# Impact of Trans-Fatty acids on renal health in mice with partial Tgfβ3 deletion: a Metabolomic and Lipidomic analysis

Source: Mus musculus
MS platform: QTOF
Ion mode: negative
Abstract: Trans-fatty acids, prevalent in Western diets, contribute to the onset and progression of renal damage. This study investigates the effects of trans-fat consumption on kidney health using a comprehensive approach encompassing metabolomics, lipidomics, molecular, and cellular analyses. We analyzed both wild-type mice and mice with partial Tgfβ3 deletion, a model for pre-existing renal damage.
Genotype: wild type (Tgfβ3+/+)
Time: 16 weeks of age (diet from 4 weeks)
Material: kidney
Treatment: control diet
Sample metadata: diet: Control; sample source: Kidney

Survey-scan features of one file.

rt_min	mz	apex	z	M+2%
33.51	293.881	1.6e3	-	-
33.51	449.846	1.5e3	-	-
33.51	162.933	1.5e3	-	-
33.51	140.995	1.4e3	-	-
33.51	454.848	1.4e3	-	-
33.51	600.776	1.3e3	-	-
33.51	616.758	1.3e3	-	-
33.51	850.952	1.2e3	-	-
33.51	246.886	1.2e3	-	-
33.51	1077.997	1.2e3	-	-
33.51	113.941	1.1e3	-	-
33.51	179.903	1.0e3	-	-
33.53	138.906	3.8e3	-	-
33.53	880.944	3.7e3	-	-
33.53	163.926	3.3e3	-	-
33.53	122.931	2.8e3	-	-
33.53	482.813	2.8e3	-	-
33.53	207.919	2.8e3	-	-
33.53	480.811	2.6e3	-	-
33.53	286.955	2.5e3	-	-
33.53	305.863	2.5e3	-	-
33.53	294.885	2.4e3	-	-
33.53	137.900	2.3e3	-	-
33.53	583.748	2.2e3	-	-
33.53	366.906	2.1e3	-	-
33.53	439.813	2.1e3	-	-
33.53	421.838	2.1e3	-	-
33.53	455.793	2.0e3	-	-
33.53	406.861	1.9e3	-	-
33.53	435.818	1.9e3	-	-
33.53	567.771	1.9e3	-	-
33.53	248.884	1.9e3	-	-
33.53	505.804	1.8e3	-	-
33.53	585.751	1.8e3	-	-
33.53	129.937	1.7e3	-	-
33.53	278.909	1.7e3	-	-
33.53	190.977	1.6e3	-	-
33.53	143.939	1.5e3	-	-
33.53	191.001	1.5e3	-	-
33.53	166.923	1.5e3	-	-
